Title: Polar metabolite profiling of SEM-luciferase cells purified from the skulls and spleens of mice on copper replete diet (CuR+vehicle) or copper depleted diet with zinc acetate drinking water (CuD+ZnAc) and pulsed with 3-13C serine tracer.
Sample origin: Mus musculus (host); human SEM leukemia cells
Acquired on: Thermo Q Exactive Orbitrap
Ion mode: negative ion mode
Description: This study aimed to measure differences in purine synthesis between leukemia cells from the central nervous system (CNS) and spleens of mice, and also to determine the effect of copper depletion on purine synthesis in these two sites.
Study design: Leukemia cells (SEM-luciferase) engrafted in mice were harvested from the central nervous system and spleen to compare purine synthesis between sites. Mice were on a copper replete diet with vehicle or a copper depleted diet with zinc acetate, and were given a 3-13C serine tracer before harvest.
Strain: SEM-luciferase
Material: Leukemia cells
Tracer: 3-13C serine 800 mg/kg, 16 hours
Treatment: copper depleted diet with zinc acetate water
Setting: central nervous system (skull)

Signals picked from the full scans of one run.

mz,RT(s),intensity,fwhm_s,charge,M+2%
347.043,441,1.7e6,21,-,-
305.016,441,9.5e5,16,-,-
385.064,441,6.7e5,20,-,-
333.064,441,3.4e5,14,-,-
160.992,443,2.1e6,30,-,-
179.056,443,1.1e6,14,-,-
108.902,443,4.6e5,26,-,-
198.005,443,4.2e5,8,-,-
145.027,444,1.2e6,6,-,-
211.987,444,5.8e5,7,-,-
216.000,444,4.9e5,21,-,-
219.051,445,3.0e6,28,1,-
145.062,445,2.9e6,5,-,-
246.058,445,9.3e5,33,-,-
214.013,445,4.5e5,16,-,-
140.036,445,4.1e5,14,-,-
94.925,446,2.8e6,30,-,-
170.834,446,8.2e5,17,-,-
253.057,446,7.1e5,8,-,-
315.003,446,5.4e5,8,-,-
286.001,447,1.9e6,15,-,-
222.992,447,1.1e6,15,-,-
144.991,447,8.4e5,13,-,-
117.008,447,7.3e5,16,-,-
290.089,447,6.8e5,10,-,-
145.060,448,2.9e6,7,-,-
145.024,448,2.8e6,19,-,-
197.808,448,2.6e6,14,-,-
275.014,448,6.3e5,6,-,-
168.837,448,6.1e5,6,-,-
366.971,448,4.6e5,11,-,-
490.562,448,4.6e5,9,-,-
233.078,449,3.4e6,13,-,-
215.068,449,3.1e6,14,-,-
247.046,449,2.2e6,28,-,-
321.967,449,1.5e6,13,-,-
313.007,449,1.2e6,14,-,-
379.034,449,6.9e5,7,-,-
161.843,449,5.7e5,8,-,-
373.079,449,5.1e5,24,-,-
376.042,449,4.3e5,7,-,-
345.028,451,2.7e6,18,-,-
162.839,451,1.7e6,11,-,-
285.990,451,9.6e5,15,-,-
128.892,451,8.5e5,18,-,-
299.022,451,6.2e5,11,-,-
344.032,451,5.5e5,26,-,-
145.255,451,5.2e5,10,-,-
329.033,452,3.0e6,15,-,-
196.986,452,1.5e6,19,-,-
199.805,452,1.3e6,15,-,-
152.996,452,1.2e6,39,-,-
178.976,452,8.5e5,14,-,-
130.889,452,8.1e5,19,-,-
328.037,452,7.0e5,15,-,-
323.964,452,5.9e5,9,-,-
375.039,453,3.4e6,19,-,-
216.994,453,2.3e6,21,-,-
160.842,453,1.4e6,17,-,-
490.549,453,5.9e5,9,-,-
198.983,453,5.0e5,15,-,-
308.099,454,1.9e6,14,-,-
91.717,454,5.6e5,15,-,-
230.998,454,5.3e5,18,-,-
112.012,454,4.0e5,31,-,-
183.007,455,2.8e6,33,-,-
185.004,455,9.9e5,34,-,-
74.940,455,6.1e5,11,-,-
144.966,456,2.2e6,10,-,-
72.943,456,1.3e6,17,-,-
229.000,456,1.1e6,10,-,-
70.946,456,9.4e5,17,-,-
140.983,456,7.5e5,22,-,-
237.062,456,6.4e5,19,-,-
217.030,456,5.2e5,23,-,-
123.062,458,1.8e6,11,-,-
244.023,458,1.6e6,25,-,-
228.009,458,1.5e6,40,-,-
278.003,458,1.2e6,6,-,-
187.025,458,8.1e5,17,-,-
350.032,458,7.8e5,7,-,-
166.039,458,5.7e5,14,-,-
137.025,458,4.4e5,25,-,-
116.007,459,3.0e6,23,-,-
112.988,459,2.9e6,25,-,-
277.057,459,2.4e6,25,-,-
175.014,459,2.3e6,22,-,-
201.022,459,1.9e6,9,-,-
174.962,459,1.8e6,13,-,-
130.062,459,1.7e6,14,-,-
275.041,459,1.7e6,14,-,-
124.988,459,1.4e6,18,-,-
439.150,459,1.3e6,13,1,-
212.999,459,1.1e6,16,-,-
201.018,459,8.8e5,28,-,-
217.036,459,8.2e5,19,-,-
233.031,459,7.8e5,9,-,-
171.030,459,6.2e5,28,-,-
96.922,459,4.7e5,31,-,-
74.025,459,4.6e5,24,-,-
358.047,459,4.3e5,8,-,-
175.087,460,1.9e6,11,-,-
215.033,460,1.6e6,21,-,-
390.037,460,1.5e6,16,-,-
174.964,460,1.3e6,22,-,-
562.955,460,1.2e6,16,-,-
308.982,460,1.1e6,7,-,-
396.972,460,9.7e5,13,-,-
409.100,460,9.4e5,38,-,-
178.033,460,8.9e5,16,-,-
235.046,460,8.8e5,36,-,-
349.998,460,8.7e5,13,-,-
86.001,460,7.0e5,17,-,-
291.073,460,7.0e5,25,-,-
260.993,460,6.9e5,18,-,-
322.051,460,5.3e5,10,-,-
141.020,460,4.6e5,26,-,-
142.015,460,4.1e5,21,-,-
309.064,461,3.3e6,13,-,-
357.069,461,1.9e6,11,-,-
233.067,461,1.2e6,23,-,-
165.047,461,1.1e6,10,-,-
308.068,461,1.0e6,10,-,-
154.994,461,5.0e5,11,-,-
165.097,461,4.2e5,10,-,-
130.051,462,1.6e6,22,-,-
391.089,462,1.1e6,17,-,-
131.035,462,5.7e5,24,-,-
195.811,463,2.8e6,9,-,-
337.059,463,2.6e6,11,1,-
364.058,463,1.6e6,18,-,-
364.992,463,1.1e6,16,1,-
288.971,463,9.0e5,15,-,-
200.020,463,7.4e5,25,-,-
336.063,463,5.8e5,5,-,-
179.057,463,5.4e5,23,-,-
395.065,463,5.0e5,10,-,-
364.069,463,3.1e5,10,-,-
369.086,464,1.9e6,9,-,-
245.039,464,1.7e6,38,-,-
139.985,464,1.6e6,16,-,-
215.057,464,1.2e6,21,-,-
578.950,464,9.9e5,17,-,-
371.085,464,8.7e5,11,-,-
155.035,464,7.8e5,19,-,-
402.118,464,6.5e5,9,-,-
354.058,464,4.5e5,18,-,-
227.016,464,4.4e5,17,-,-
137.036,464,4.3e5,19,-,-
335.027,464,3.5e5,6,-,-
223.046,464,3.3e5,18,-,-
335.017,464,2.9e5,13,-,-
422.145,466,3.0e6,9,1,-
222.999,466,1.9e6,10,-,-
280.973,466,9.8e5,9,-,-
448.124,466,8.6e5,13,-,-
335.080,466,7.3e5,19,-,-
368.089,466,6.3e5,7,-,-
336.072,466,3.7e5,5,-,-
383.065,467,1.1e6,13,-,-
363.056,467,1.0e6,18,-,-
588.176,467,8.3e5,11,-,-
224.997,467,5.2e5,11,-,-
191.038,467,4.4e5,11,-,-
394.992,467,4.1e5,13,-,-
353.072,467,3.8e5,9,-,-
138.002,467,3.2e5,13,-,-
118.999,467,3.2e5,22,-,-
466.134,467,3.1e5,10,-,-
127.040,467,1.7e5,6,-,-
432.129,468,2.7e6,18,1,-
151.004,468,1.7e6,13,-,-
256.096,468,1.7e6,14,-,-
305.052,468,9.3e5,23,-,-
295.886,468,6.7e5,19,-,-
83.025,468,4.3e5,19,-,-
170.018,468,3.3e5,10,-,-
136.863,468,3.2e5,14,-,-
139.004,468,3.0e5,10,-,-
299.102,468,3.0e5,9,-,-
107.992,468,2.9e5,16,-,-
111.020,468,2.6e5,14,-,-
348.063,469,2.4e6,23,-,-
125.025,469,1.4e6,21,-,-
426.938,469,8.5e5,29,-,-
276.037,469,4.8e5,11,-,-
193.036,469,4.5e5,14,-,-
439.091,469,4.5e5,15,-,-
451.091,469,3.8e5,11,-,-
226.049,469,3.7e5,13,-,-
254.079,469,2.9e5,18,-,-
356.058,469,2.9e5,14,-,-
353.054,470,2.8e6,21,-,-
664.121,470,2.0e6,16,1,-
402.015,470,1.5e6,11,-,-
197.022,470,1.2e6,15,-,-
350.976,470,1.0e6,23,-,-
331.556,470,7.0e5,15,-,-
275.093,470,6.1e5,18,-,-
333.047,470,4.9e5,18,-,-
187.023,470,4.6e5,9,-,-
137.941,470,4.4e5,22,-,-
166.015,470,3.9e5,18,-,-
185.046,470,3.5e5,8,-,-
160.025,470,3.3e5,15,-,-
112.988,471,2.0e6,7,-,-
259.985,471,1.6e6,24,-,-
127.999,471,1.0e6,30,-,-
138.015,471,9.9e5,11,-,-
165.002,471,9.1e5,13,-,-
166.055,471,9.1e5,16,-,-
137.007,471,8.2e5,9,-,-
116.035,471,6.6e5,13,-,-
249.062,471,6.0e5,32,-,-
193.008,471,5.4e5,21,-,-
123.009,471,4.7e5,18,-,-
363.095,471,4.4e5,14,-,-
331.093,471,4.1e5,14,-,-
212.003,472,2.4e6,13,-,-
383.048,472,1.3e6,29,-,-
320.965,472,1.2e6,17,-,-
350.062,472,1.2e6,21,-,-
259.978,472,1.1e6,19,-,-
274.972,472,9.1e5,16,-,-
291.969,472,8.7e5,9,-,-
297.883,472,7.0e5,15,-,-
166.999,472,6.0e5,11,-,-
92.048,472,5.5e5,17,-,-
293.052,472,4.4e5,29,-,-
282.469,472,4.1e5,10,-,-
430.010,472,3.7e5,11,-,-
226.182,472,3.5e5,11,-,-
151.994,472,3.4e5,17,-,-
139.023,472,3.2e5,10,-,-
185.969,472,2.7e5,7,-,-
269.213,472,2.7e5,8,-,-
132.030,472,2.5e5,15,-,-
361.041,472,2.4e5,8,-,-
432.025,474,1.9e6,17,1,-
135.945,474,8.4e5,29,-,-
495.081,474,5.4e5,14,-,-
448.020,474,4.8e5,10,-,-
352.955,474,4.0e5,13,-,-
159.067,474,2.9e5,7,-,-
128.983,474,2.6e5,15,-,-
140.036,474,2.4e5,9,-,-
339.058,475,3.3e6,44,1,-
121.012,475,1.0e6,11,-,-
565.946,475,7.3e5,19,-,-
287.041,475,5.7e5,18,-,-
663.153,475,5.3e5,15,-,-
184.992,475,5.1e5,10,-,-
185.987,475,4.7e5,18,-,-
401.058,475,3.4e5,18,-,-
210.034,475,3.0e5,15,-,-
383.987,476,2.5e6,10,-,-
218.031,476,1.8e6,29,-,-
333.078,476,1.2e6,26,-,-
436.083,476,6.6e5,14,-,-
199.991,476,4.7e5,21,-,-
167.005,476,4.1e5,15,-,-
321.082,476,3.1e5,14,-,-
100.986,476,3.0e5,19,-,-
227.202,476,2.8e5,14,-,-
390.049,476,2.2e5,6,-,-
138.986,477,2.0e6,25,-,-
335.063,477,1.2e6,15,-,-
331.051,477,8.3e5,18,-,-
242.177,477,7.9e5,17,-,-
374.115,477,7.7e5,10,-,-
419.065,477,5.6e5,15,-,-
221.082,477,5.2e5,18,-,-
404.015,477,5.0e5,6,-,-
352.973,477,3.9e5,16,-,-
126.020,477,3.5e5,16,-,-
152.981,477,3.2e5,7,-,-
135.971,477,2.9e5,13,-,-
232.984,478,2.6e6,19,-,-
281.471,478,2.5e6,15,-,-
538.084,478,1.2e6,7,-,-
234.981,478,1.1e6,17,-,-
122.991,478,1.0e6,17,-,-
396.972,478,8.5e5,11,-,-
165.020,478,7.2e5,18,-,-
187.098,478,3.7e5,16,-,-
173.083,478,3.1e5,10,-,-
284.268,478,2.7e5,7,-,-
435.079,479,3.1e6,18,-,-
255.233,479,2.3e6,25,-,-
304.061,479,1.3e6,19,-,-
678.140,479,1.0e6,9,1,-
76.970,479,8.4e5,16,-,-
347.026,479,6.4e5,17,-,-
136.041,479,6.2e5,17,-,-
121.030,479,5.8e5,22,-,-
205.036,479,5.2e5,7,-,-
335.953,479,4.7e5,15,-,-
445.045,479,4.4e5,7,-,-
262.065,479,3.5e5,28,-,-
146.046,480,2.4e6,24,-,-
421.063,480,1.2e6,10,-,-
212.076,480,6.3e5,16,-,-
349.042,480,5.8e5,22,-,-
521.081,480,4.9e5,6,-,-
506.097,480,4.4e5,18,-,-
203.020,482,2.2e6,10,-,-
303.466,482,2.0e6,16,-,-
429.049,482,1.6e6,10,-,-
540.054,482,1.5e6,13,-,-
365.038,482,1.5e6,15,-,-
134.048,482,1.1e6,10,-,-
340.204,482,9.2e5,7,-,-
461.076,482,8.7e5,14,-,-
327.034,482,7.2e5,8,-,-
372.032,482,6.1e5,6,-,-
393.049,483,2.4e6,10,-,-
117.020,483,2.1e6,10,-,-
662.104,483,2.0e6,7,1,-
189.004,483,1.4e6,26,-,-
389.035,483,1.2e6,7,-,-
544.070,483,1.1e6,9,-,-
295.068,483,8.2e5,5,-,-
408.060,484,1.5e6,23,-,-
110.025,484,7.7e5,5,-,-
152.989,485,2.3e6,22,-,-
125.007,485,1.4e6,5,-,-
607.939,486,2.3e6,11,-,-
390.037,486,2.2e6,11,-,-
229.977,486,1.9e6,8,-,-
157.015,486,1.8e6,7,-,-
501.217,487,3.3e6,36,-,-
487.201,487,2.9e6,32,-,-
406.010,487,2.7e6,16,-,-
515.232,487,1.9e6,11,-,-
353.994,488,2.2e6,14,-,-
499.053,488,2.1e6,8,-,-
787.120,488,1.5e6,6,-,-
175.066,491,3.3e6,7,-,-
175.054,492,3.3e6,7,-,-
375.004,492,2.6e6,9,-,-
117.008,493,2.5e6,34,-,-
86.001,495,3.4e6,17,-,-
570.998,496,2.4e6,49,-,-
131.035,498,3.3e6,21,-,-
212.999,499,3.3e6,19,-,-
73.030,499,2.7e6,26,-,-
152.990,499,1.5e6,11,-,-
393.014,500,2.8e6,13,-,-
375.004,506,2.8e6,19,-,-
91.717,507,2.5e6,26,-,-
175.059,510,3.1e6,15,-,-
549.059,511,2.9e6,26,-,-
333.068,513,1.4e6,25,-,-
324.095,514,2.3e6,7,-,-
91.716,514,2.1e6,34,-,-
386.067,515,1.8e6,17,-,-
681.098,516,2.7e6,9,-,-
283.265,516,2.4e6,5,-,-
174.991,516,2.3e6,9,-,-
614.102,517,1.4e6,8,-,-
247.046,518,2.5e6,15,-,-
229.977,518,2.4e6,10,-,-
505.063,518,2.4e6,16,-,-
369.057,518,2.2e6,18,-,-
461.075,518,1.7e6,23,-,-
687.103,518,1.7e6,8,-,-
259.985,518,1.6e6,50,-,-
344.007,518,1.0e6,11,-,-
146.051,519,2.7e6,13,-,-
627.116,519,1.8e6,9,-,-
147.043,519,1.7e6,14,-,-
636.140,519,8.5e5,7,-,-
124.988,519,5.6e5,9,-,-
321.047,521,3.3e6,17,-,-
460.107,521,3.0e6,10,1,-
476.085,521,2.2e6,8,-,-
848.189,521,1.9e6,7,-,-
511.067,521,1.9e6,9,-,-
293.052,521,1.1e6,14,-,-
289.030,521,1.0e6,41,-,-
228.024,521,8.7e5,7,-,-
152.060,522,3.5e6,14,-,-
323.063,522,3.0e6,36,-,-
672.153,522,2.9e6,10,-,-
262.018,522,2.4e6,10,-,-
297.154,522,2.1e6,71,-,-
353.010,522,1.5e6,10,-,-
322.079,522,1.3e6,9,-,-
732.140,522,1.1e6,13,-,-
256.055,522,1.1e6,7,-,-
139.004,522,9.9e5,21,-,-
893.225,522,9.9e5,9,-,-
295.068,522,9.9e5,8,-,-
306.008,522,9.4e5,11,-,-
104.035,523,3.1e6,16,-,-
358.092,523,2.9e6,15,-,-
198.986,523,1.4e6,11,-,-
98.967,523,1.3e6,33,-,-
139.023,523,1.2e6,14,-,-
645.134,523,1.0e6,8,-,-
